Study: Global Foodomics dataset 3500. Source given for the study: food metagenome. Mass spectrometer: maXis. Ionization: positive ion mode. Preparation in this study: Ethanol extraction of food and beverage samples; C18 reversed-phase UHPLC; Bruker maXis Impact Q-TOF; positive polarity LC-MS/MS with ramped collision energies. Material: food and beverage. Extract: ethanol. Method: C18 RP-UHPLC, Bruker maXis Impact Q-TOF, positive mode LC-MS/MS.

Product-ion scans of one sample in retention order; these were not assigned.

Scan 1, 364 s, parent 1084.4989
245.1265 10
392.1659 16
392.1999 16
408.1607 24
423.3538 10
578.2726 17
677.3419 16
678.3375 13
693.3068 17
824.3951 10
825.3801 11
840.3785 11
898.4152 9
937.4626 22
1020.4917 36
1021.5179 19
1056.5037 10
1084.4945 100

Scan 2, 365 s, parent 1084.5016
261.1281 8
392.1983 17
408.1658 16
507.2306 11
550.2789 9
578.2802 15
677.3383 18
693.3068 12
694.3346 9
824.3879 9
937.4635 20
956.5016 9
971.4135 8
992.4972 8
1020.4995 21
1021.5092 19
1056.5114 8
1084.4938 100

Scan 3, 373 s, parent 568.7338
448.2101 5
449.2210 4
463.2094 4
463.6965 4
469.6980 9
470.1989 5
484.2180 3
490.7334 6
504.7360 100
505.2383 71
505.7389 25
506.2344 6
506.7315 4
527.7343 4
536.7364 46
537.2378 25
537.7382 14
568.7313 7

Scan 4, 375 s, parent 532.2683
130.0651 16
369.1634 4
411.2072 9
433.2155 4
467.7498 6
468.2457 4
496.2605 10
496.7584 8
501.2475 4
510.2579 41
510.7568 25
511.2609 9
518.2689 5
518.7728 5
523.2628 18
523.7638 13
524.2590 5
532.2677 100

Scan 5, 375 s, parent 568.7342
130.0649 4
449.2160 4
463.7033 4
469.7000 5
476.7088 4
483.7154 4
490.7384 6
491.2448 3
504.7359 100
505.2378 68
505.7401 24
506.2379 7
506.7376 4
536.7353 44
537.2345 26
537.7394 11
538.2325 4
568.7364 9

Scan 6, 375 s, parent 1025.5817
342.1810 8
385.2469 4
500.2688 5
528.2621 9
529.2636 5
613.3435 4
641.3443 13
642.3499 4
742.3911 7
855.4861 4
894.4803 4
912.4950 20
913.5007 14
914.5019 4
997.5922 11
998.5919 6
1007.5601 5
1025.5809 100

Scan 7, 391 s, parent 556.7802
356.1826 3
412.7239 4
413.2228 2
454.2417 4
489.7439 3
496.7527 8
497.2513 4
503.7573 3
504.2605 3
510.7825 6
511.2823 4
524.7810 100
525.2827 64
525.7837 22
526.2847 6
526.7807 4
547.7716 2
556.7805 15

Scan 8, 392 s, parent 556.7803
412.7217 5
440.2320 2
454.2398 4
454.7429 3
496.7505 8
497.2532 5
497.7516 3
503.7617 3
504.2607 2
510.7824 6
511.2844 6
524.7814 100
525.2825 68
525.7849 25
526.2833 5
526.7794 3
527.2831 2
556.7803 15

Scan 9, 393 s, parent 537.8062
86.0973 36
104.1078 31
120.0812 62
146.9805 14
167.1204 11
217.1324 20
245.1300 33
261.1278 19
335.2588 13
342.1833 33
374.2094 13
392.1970 23
461.2554 34
462.2567 11
481.2341 100
489.2534 62
490.2546 18
491.2637 20

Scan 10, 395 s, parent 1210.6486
245.1297 5
392.1977 11
431.2126 4
447.2408 4
511.2690 4
539.2644 11
540.2678 4
578.2784 3
697.3515 5
725.3442 13
726.3471 6
838.4278 13
839.4309 5
969.4686 8
970.4711 4
1082.5553 7
1083.5579 4
1210.6477 100

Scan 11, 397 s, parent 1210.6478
217.1329 4
245.1280 6
392.1983 12
393.1993 4
431.2119 6
447.2371 6
539.2650 12
540.2675 4
619.2800 10
697.3454 5
725.3431 9
726.3484 7
838.4293 11
839.4257 5
969.4781 8
970.4695 7
1082.5635 5
1210.6453 100

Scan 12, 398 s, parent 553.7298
130.0653 7
456.2118 4
457.2066 4
458.2039 3
486.6895 3
500.7079 7
501.2069 4
507.7240 5
508.2382 3
521.7301 100
522.2330 57
522.7321 25
523.2308 8
523.7300 6
524.7805 18
525.2806 9
544.7229 3
553.7272 13

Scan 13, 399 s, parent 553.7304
130.0645 8
456.2121 4
457.1977 5
457.7042 5
487.1956 6
496.7480 5
500.7090 6
501.2112 4
507.7372 5
521.7299 100
522.2319 65
522.7328 27
523.2319 10
523.7314 4
524.7817 37
525.2836 23
525.7877 6
553.7295 13

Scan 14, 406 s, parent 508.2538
364.1967 3
388.7225 3
391.6987 4
405.7148 3
420.7356 3
433.7291 3
434.2254 4
441.2156 5
448.2233 9
448.7245 5
462.2562 7
462.7574 3
476.2541 100
476.7556 63
477.2573 20
477.7598 4
478.2566 3
508.2537 10

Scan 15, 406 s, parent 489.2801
70.0667 13
86.0975 12
120.0811 100
180.1031 12
183.1493 40
211.1450 57
222.1543 11
233.1326 13
233.1617 18
261.1274 22
261.1573 24
320.2152 13
358.2124 53
359.2166 19
360.1957 13
408.1944 23
443.3011 17
471.2971 22

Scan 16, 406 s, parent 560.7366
130.0653 6
463.2203 3
463.7145 3
464.2091 3
473.2180 3
493.7012 4
494.2021 4
500.7064 4
507.7204 3
508.2182 3
514.7396 5
515.2427 3
528.7382 100
529.2396 58
529.7410 24
530.2400 9
530.7390 4
560.7364 13

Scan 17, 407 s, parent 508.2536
337.2746 3
364.1939 4
388.7207 3
391.6996 4
420.7402 3
433.7291 4
434.2294 4
441.2180 3
448.2245 10
448.7262 6
455.2309 3
462.2555 7
462.7591 5
476.2543 100
476.7563 69
477.2572 23
477.7600 6
508.2535 8

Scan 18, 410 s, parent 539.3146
86.0974 9
104.1076 60
146.9816 15
184.0732 10
240.0994 4
337.2031 11
337.2742 23
338.2766 5
473.1978 15
474.1999 4
483.2479 100
484.2527 17
502.2584 5
502.3276 20
503.3354 6
509.7758 8
510.2779 6
539.3132 12

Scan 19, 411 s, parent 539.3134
86.0983 9
104.1060 39
146.9821 20
159.0897 7
184.0744 7
245.1336 6
261.1293 5
337.2037 7
337.2716 15
439.2166 5
473.1939 11
483.2477 100
484.2474 17
485.2556 5
502.3348 8
503.3437 6

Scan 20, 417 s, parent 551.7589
130.0651 8
449.2183 3
455.2307 3
463.2191 5
463.7232 3
484.7198 5
485.2239 3
491.7270 4
492.2307 3
498.7372 3
505.7595 5
506.2630 4
519.7598 100
520.2613 64
520.7635 27
521.2653 7
521.7521 4
551.7583 14

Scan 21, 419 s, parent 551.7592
130.0650 9
378.6732 3
407.7028 3
449.2206 4
455.2298 3
463.2144 3
463.7172 3
484.7251 7
491.7283 5
492.2297 3
498.7381 5
505.7585 6
519.7598 100
520.2617 68
520.7628 28
521.2603 8
521.7585 4
551.7622 13

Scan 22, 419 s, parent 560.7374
130.0661 6
392.6773 2
456.6903 6
457.1913 4
463.7069 2
464.2101 4
473.2173 4
473.7218 3
493.7022 7
494.2036 4
514.7386 5
515.2400 4
528.7377 100
529.2394 62
529.7415 26
530.2410 8
530.7393 4
560.7363 21

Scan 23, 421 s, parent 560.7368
120.0791 3
130.0653 6
456.6922 6
457.1958 3
464.2063 3
473.2137 7
473.7210 3
493.7064 4
494.2096 3
514.7399 8
515.2387 6
528.7393 100
529.2398 69
529.7406 22
530.2393 7
530.7389 5
531.2349 3
560.7377 22

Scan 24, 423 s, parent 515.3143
86.0952 5
104.1077 32
146.9819 26
180.9578 4
184.0725 11
313.2753 22
314.2793 7
459.2486 100
460.2533 15
478.3278 9
479.3357 5

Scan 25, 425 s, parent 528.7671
184.0729 2
335.1564 2
336.1679 2
356.1841 2
364.1967 2
384.6945 2
391.6990 2
392.7058 2
406.7038 3
441.2382 4
441.7404 2
458.2276 2
514.7709 9
515.2707 4
515.7687 2
519.7590 3
520.2632 2
528.7664 100

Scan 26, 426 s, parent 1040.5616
184.0736 3
522.3556 2
528.7662 2
529.2673 2
529.7667 1
1019.5848 1
1020.5826 1
1040.5618 100

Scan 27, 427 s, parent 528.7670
335.1529 4
336.1595 2
364.1962 4
384.6919 4
392.7059 2
406.7054 3
407.1999 2
408.6930 2
420.7378 3
421.2355 3
441.2321 3
441.7343 2
458.2257 3
514.7688 8
515.2723 7
515.7725 2
519.7610 2
528.7679 100

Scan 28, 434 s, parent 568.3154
405.6964 2
412.7273 3
448.2439 2
469.2762 3
469.7704 2
480.7907 3
497.7781 3
498.2776 2
505.2929 2
511.7859 2
554.3181 10
554.8204 4
555.3255 4
559.3057 4
559.8136 2
568.3145 100

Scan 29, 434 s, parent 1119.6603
104.1071 1
522.3604 1
544.3387 1
568.3184 1
1098.6826 1
1116.6296 2
1117.6255 1
1119.6575 100

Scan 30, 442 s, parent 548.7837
86.0962 2
104.1080 3
184.0745 13
185.0757 2
355.1730 3
412.7219 5
413.2253 2
421.6995 4
422.1991 2
428.7124 3
461.2520 2
478.2470 5
478.7453 4
485.2595 2
534.7865 10
535.2894 5
535.7872 2
548.7823 100

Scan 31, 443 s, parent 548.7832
184.0746 1
356.1790 3
356.6850 1
412.7240 4
413.2244 2
421.7018 4
422.2041 2
428.7092 1
461.2528 2
469.2667 1
478.2425 5
478.7453 3
534.7856 8
535.2858 5
535.7907 2
539.7786 2
540.2794 1
548.7830 100

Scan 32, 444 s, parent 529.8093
86.0972 41
104.0535 12
120.0809 100
121.0842 11
167.1194 11
195.1132 24
217.1353 63
245.1299 81
246.1332 11
342.1817 70
343.1859 19
358.2177 17
392.1976 44
461.2547 47
462.2576 16
489.2507 87
490.2535 30
491.2628 20

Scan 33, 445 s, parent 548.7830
355.1751 1
356.1806 3
411.7179 1
412.7237 4
413.2243 2
421.7029 3
422.2010 1
428.7093 1
461.2525 2
469.2630 1
478.2428 6
478.7434 3
479.2478 1
534.7855 8
535.2863 5
535.7882 2
539.7749 1
548.7830 100

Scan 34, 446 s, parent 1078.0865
489.2504 1
548.7831 100
549.2849 63
549.7849 25
550.2854 8
550.7824 4
551.2820 2
588.3181 3
589.3222 1
701.4028 2
832.4461 2
945.5267 5
946.5306 3
1058.6122 16
1059.6150 11
1060.6160 5
1061.6151 1
1078.0865 9

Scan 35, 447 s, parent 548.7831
356.1805 3
356.6819 1
411.7171 2
412.7226 5
413.2272 2
421.7041 3
422.2026 2
428.7111 2
461.2502 2
478.2440 6
478.7434 3
479.2431 2
534.7855 8
535.2876 6
535.7870 3
539.7757 1
545.7317 2
548.7828 100

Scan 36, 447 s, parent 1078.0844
489.2498 2
548.7829 100
549.2844 63
549.7844 25
550.2859 8
550.7820 4
588.3193 4
701.4048 3
945.5268 5
946.5309 3
1058.6115 17
1059.6127 13
1060.6146 5
1074.4939 14
1075.0312 2
1075.4965 12
1076.4963 6
1078.0852 5

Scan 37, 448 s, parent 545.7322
130.0651 9
409.6737 3
410.1779 2
417.6885 1
438.6935 1
458.2000 1
458.7005 2
466.2128 5
466.7148 3
467.2141 2
481.2022 4
481.7083 3
482.1973 2
531.7361 7
532.2364 5
532.7341 2
534.7847 2
545.7324 100

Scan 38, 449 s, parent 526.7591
86.0976 11
104.0539 15
120.0812 51
130.0647 29
132.0801 15
159.0911 100
160.0950 10
187.0859 9
217.1355 80
231.1160 12
245.1296 82
246.1312 12
334.1546 12
344.1994 9
364.2026 9
376.1718 18
392.1983 40
393.2015 13

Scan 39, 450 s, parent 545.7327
130.0654 11
170.0606 2
409.6740 4
410.1760 2
438.6935 2
458.2005 2
466.2121 5
466.7146 3
467.2123 2
475.1914 1
481.2037 5
481.7035 2
482.2050 2
531.7335 8
532.2362 5
532.7377 3
536.7271 2
545.7324 100

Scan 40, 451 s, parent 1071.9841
245.1296 3
392.1969 4
545.7324 100
546.2342 65
546.7342 28
547.2346 11
547.7291 4
548.7820 13
549.2827 7
578.2782 3
677.3472 5
808.3876 5
921.4717 7
922.4733 4
1052.5115 10
1053.5164 7
1054.5161 3
1071.9814 20

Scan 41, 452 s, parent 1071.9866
392.1968 7
545.7325 100
546.2333 58
546.7323 29
547.2321 12
548.7815 25
549.2878 16
549.7868 8
550.2831 5
578.2815 6
677.3418 9
808.3788 8
921.4658 16
922.4727 9
1052.5021 13
1053.5155 11
1054.4951 6
1071.9830 21

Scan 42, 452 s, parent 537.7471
184.0716 44
356.1830 25
412.7256 43
413.2251 28
419.7310 25
469.2628 50
469.7648 27
476.2690 35
476.7747 22
517.3035 27
525.8079 100
526.3032 49
537.7491 34

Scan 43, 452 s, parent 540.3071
120.0791 3
363.1874 4
395.7297 3
412.7294 3
419.7292 3
420.2390 4
426.7266 3
469.2719 7
469.7678 4
474.2621 5
476.2700 5
476.7744 3
525.8069 17
526.3047 10
526.8044 4
538.7385 3
538.7783 3
540.3055 100

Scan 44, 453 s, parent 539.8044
356.1840 2
363.1864 2
395.7273 2
412.7261 7
413.2277 4
419.7311 4
420.2328 2
452.2732 2
469.2641 6
469.7637 3
470.2720 2
474.2676 2
476.2695 4
517.2950 2
525.8085 11
526.3090 7
526.8129 2
539.8050 100

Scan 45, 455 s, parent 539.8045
363.1846 2
370.1832 1
412.7241 5
413.2249 3
419.7331 4
420.2312 2
452.2771 2
452.7751 1
469.2677 6
469.7674 3
474.2580 2
476.2694 3
525.8077 9
526.3071 6
526.8073 2
530.7994 2
531.3007 2
539.8049 100

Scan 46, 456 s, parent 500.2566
356.1824 3
364.1972 5
364.6981 2
391.2006 2
412.7242 5
413.2260 3
420.7396 3
429.7178 5
430.2185 3
436.7231 2
437.2262 2
477.7467 2
486.2596 10
486.7603 7
487.2612 2
491.2537 2
491.7542 2
500.2566 100

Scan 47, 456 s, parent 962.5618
211.1446 29
245.1316 23
344.2003 23
358.2136 100
471.2976 70
505.2833 36
602.3381 67
603.3412 24
604.3506 35
618.3664 24
715.4226 78
716.4251 32
717.4313 29
814.4905 83
815.4936 37
848.4743 39
862.4902 36
962.5621 86

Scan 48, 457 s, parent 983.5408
358.2133 1
500.2568 44
500.7587 25
501.2589 10
501.7591 3
502.2567 2
502.7554 1
508.2419 1
716.4244 1
815.4945 1
962.5636 1
963.5645 1
980.5315 8
981.0334 11
981.5349 8
982.0364 4
983.5413 100

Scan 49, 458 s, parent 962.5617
211.1443 29
245.1312 23
344.1997 23
358.2136 100
471.2973 66
505.2831 33
602.3378 65
603.3411 22
604.3496 30
618.3660 21
715.4219 72
716.4247 28
717.4312 26
814.4901 69
815.4933 31
848.4747 33
862.4903 31
962.5620 67

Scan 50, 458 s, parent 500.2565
356.1824 4
363.1900 2
364.1966 6
364.6971 3
369.6880 2
412.7247 5
413.2271 3
420.7372 4
421.2396 2
429.7187 5
430.2198 2
436.7236 2
477.7476 2
486.2595 11
486.7609 7
487.2592 3
491.2495 2
500.2566 100

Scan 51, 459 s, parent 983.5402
358.2117 1
500.2562 10
500.7574 6
501.2600 3
501.7639 1
716.4186 1
815.4911 1
962.5654 1
963.5627 1
964.5558 1
980.5286 1
981.0309 2
981.5323 1
982.0358 1
983.5397 100

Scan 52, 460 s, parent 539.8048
356.1819 1
363.1886 2
412.7249 5
413.2248 2
419.7310 3
420.2342 1
452.2741 2
469.2659 5
469.7648 4
474.2588 1
476.2735 2
476.7747 1
525.8076 10
526.3105 6
526.8107 3
530.7994 2
531.3002 1
539.8051 100

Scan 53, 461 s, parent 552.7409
130.0654 10
351.1579 1
416.6790 4
417.1814 2
465.2093 1
473.2218 5
473.7236 3
474.2176 1
482.2019 3
482.7015 2
488.2113 4
488.7141 2
530.2295 2
538.7423 8
539.2415 4
539.7469 2
544.2339 2
552.7405 100

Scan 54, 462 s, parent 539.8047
363.1870 2
395.7335 1
412.7256 5
413.2238 3
419.7327 3
420.2331 2
452.2689 2
452.7740 2
469.2640 5
469.7681 2
476.2730 3
476.7738 1
477.2805 1
525.8092 9
526.3092 7
526.8118 2
530.7990 2
539.8046 100

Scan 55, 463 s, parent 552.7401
130.0661 16
170.0619 2
184.0723 2
351.1553 2
372.1738 2
416.6797 5
417.1794 3
473.2209 5
473.7248 3
474.2217 2
482.2007 4
482.7026 2
488.2092 5
488.7114 2
538.7421 8
539.2418 6
543.7318 2
552.7400 100

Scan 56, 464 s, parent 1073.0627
392.2003 14
393.1971 12
539.8049 100
540.3068 59
540.8066 22
541.3109 9
552.7370 12
553.2406 8
579.2784 10
580.2899 8
692.3707 9
823.4065 11
824.4094 12
825.4051 17
938.4891 17
1069.5369 20
1070.5297 9
1073.0626 11

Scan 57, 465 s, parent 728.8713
196.1117 4
333.1536 1
335.1923 2
372.2429 8
372.7439 13
373.2454 7
373.7445 2
374.2400 2
375.2505 100
376.2542 21
377.2557 2
467.3735 1
552.7401 12
553.2412 8
553.7401 4
554.2379 2

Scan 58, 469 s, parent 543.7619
130.0652 8
363.1922 2
407.7018 2
408.1981 1
416.6810 1
456.2288 2
464.2393 2
464.7467 2
465.2328 1
473.2228 4
473.7250 3
474.2278 2
479.2319 4
479.7355 2
529.7632 8
530.2668 5
530.7650 1
543.7620 100

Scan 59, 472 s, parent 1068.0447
392.1978 4
543.7625 100
544.2640 63
544.7646 27
545.2648 9
545.7620 4
578.2784 4
691.3629 5
692.3643 3
822.4037 5
823.4049 3
935.4854 9
936.4900 6
937.4932 2
1048.5702 13
1049.5746 10
1050.5728 4
1068.0438 27

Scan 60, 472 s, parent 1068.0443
245.1304 2
392.1974 4
543.7623 100
544.2637 63
544.7646 26
545.2656 8
545.7609 4
578.2797 4
691.3621 4
692.3647 2
822.4048 4
823.4052 2
935.4854 7
936.4882 4
1048.5696 11
1049.5721 7
1050.5734 4
1068.0444 20

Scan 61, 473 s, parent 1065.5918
392.1975 5
543.7624 100
544.2639 65
544.7633 25
545.2648 7
545.7648 3
578.2769 4
691.3611 6
692.3589 3
822.4009 6
823.4067 3
935.4850 9
936.4893 6
1048.5685 15
1049.5731 9
1050.5723 3
1062.6427 4
1063.6381 4

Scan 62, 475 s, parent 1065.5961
245.1306 5
392.1963 4
543.7628 42
544.2638 27
544.7635 8
550.2850 4
578.2759 7
691.3563 11
804.4443 4
822.4046 8
823.4040 5
935.4774 12
936.4925 7
1048.5665 15
1049.5663 9
1062.5082 5
1062.6357 100
1063.6410 71

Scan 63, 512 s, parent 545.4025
494.0057 4
545.4033 100

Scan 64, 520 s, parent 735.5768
86.0974 2
184.0737 100
185.0772 7
186.0748 2
304.2667 2
306.2812 16
379.2824 31
380.2848 7
381.2851 2
433.2321 3
455.2137 2
735.5812 7

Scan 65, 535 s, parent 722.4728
125.0013 4
184.0730 100
185.0748 5
306.2774 5
308.2935 6
313.2730 4
579.5434 3
580.5396 3
583.3926 3
584.4120 3
719.4697 10
720.4891 3
722.4774 11

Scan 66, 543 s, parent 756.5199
109.1018 2
125.0006 2
184.0736 100
185.0780 3
261.2231 5
263.2390 2
279.2338 2
306.2770 2
335.2603 7
336.2607 2
337.2734 11
338.2749 3
597.4890 14
598.4883 7
615.4985 31
616.5038 15
617.5095 2
756.5259 2

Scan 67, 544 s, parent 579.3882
104.1065 5
184.0721 28
267.1219 13
313.2822 4
323.1540 11
397.3686 6
577.3901 7
579.3861 100

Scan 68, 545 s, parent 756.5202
109.1026 2
121.1030 2
184.0733 100
185.0761 5
261.2219 4
263.2381 3
304.2642 1
335.2577 6
336.2677 2
337.2735 8
338.2767 2
597.4893 11
598.4911 5
599.4992 2
615.4982 19
616.5021 10
617.5078 1
756.5140 2

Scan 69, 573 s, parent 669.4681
125.0934 2
227.1307 4
311.2832 2
335.2187 13
336.2187 2
337.2710 2
391.2473 7
397.2231 3
415.2320 3
483.3669 4
573.4839 2
575.5050 2
622.0284 3
666.4537 2
666.4959 4
667.4034 8
667.4498 17
669.4691 100

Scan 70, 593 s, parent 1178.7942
86.0973 1
146.9811 8
184.0738 100
185.0775 5
595.4738 4
617.4567 14
618.4570 5
741.4469 17
742.4504 7
743.4573 3
778.5385 43
779.5444 19
780.5429 6
781.5471 1
800.5218 64
801.5238 31
802.5258 6
803.5316 2

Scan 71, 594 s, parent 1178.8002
86.0970 3
146.9826 7
184.0737 100
185.0771 7
595.4760 4
617.4551 13
618.4640 6
741.4478 18
742.4498 6
743.4547 2
778.5383 41
779.5405 23
780.5454 6
792.5599 2
800.5208 57
801.5254 27
802.5224 6
803.5325 2

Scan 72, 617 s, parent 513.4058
145.0763 2
146.0574 2
148.0390 5
149.0708 2
155.0605 9
156.0682 7
160.0728 2
162.0541 4
163.0544 2
173.0704 26
174.0755 4
175.0870 3
176.0703 2
191.0362 2
191.0820 100
192.0843 14
495.4020 2
513.4062 34

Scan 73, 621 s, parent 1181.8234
86.0980 2
146.9800 8
184.0736 100
185.0762 6
186.0797 1
597.4874 2
619.4711 12
620.4749 5
743.4647 18
744.4655 8
780.5542 42
781.5574 19
782.5608 6
794.5716 1
802.5370 63
803.5400 27
804.5425 8
805.5469 1

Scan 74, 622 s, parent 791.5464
108.0855 5
125.0000 3
146.9819 11
175.1332 4
184.0737 100
185.0762 7
186.0783 5
195.0030 5
335.2605 4
597.4841 7
598.5033 3
615.4960 4
619.4707 13
620.4742 6
743.4678 9
744.4611 5
780.5533 15
781.5572 9
